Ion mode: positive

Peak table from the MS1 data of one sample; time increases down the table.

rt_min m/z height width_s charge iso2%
5.88 500.273 5.0e3 3 - -
5.89 415.352 1.2e4 3 1 -
5.90 266.638 1.7e4 5 - -
5.90 502.293 1.8e4 3 1 -
5.90 568.337 1.3e4 3 1 -
5.90 361.273 8.1e3 5 1 -
5.90 319.191 5.1e3 3 - -
5.91 604.293 1.1e4 3 1 11
5.91 520.575 8.6e3 2 - -
5.91 321.623 8.5e3 3 2 -
5.91 240.099 5.5e3 2 - -
5.91 621.282 4.6e3 3 1 -
5.91 786.600 4.4e3 51 - -
5.91 424.331 3.9e3 3 - -
5.91 255.945 1.2e4 12 - -
5.91 271.660 6.5e3 3 1 -
5.91 303.648 4.0e3 2 2 -
5.92 291.646 1.1e4 2 2 -
5.92 291.196 6.5e3 3 - -
5.93 126.994 4.5e3 3 - -
5.93 566.321 4.5e3 2 - -
5.93 165.989 4.3e3 46 - -
5.93 81.521 2.6e4 117 - -
5.93 442.351 1.1e4 3 1 -
5.94 440.275 6.7e3 3 - -
5.94 496.336 3.7e3 3 - -
5.94 761.586 4.0e3 73 - -
5.95 272.933 7.0e3 3 - -
5.95 354.289 3.6e3 4 - -
5.96 260.638 2.3e4 3 2 -
5.96 504.306 1.1e4 5 1 -
5.96 566.278 5.4e3 3 1 -
5.96 269.647 4.3e3 3 - -
5.96 302.616 3.9e3 3 - -
5.96 475.274 3.6e3 3 - -
5.97 503.185 7.4e3 2 1 -
5.97 521.198 5.7e3 3 - -
5.97 548.272 5.3e3 3 - -
5.97 237.002 4.4e3 3 - -
5.97 491.243 4.7e3 14 - -
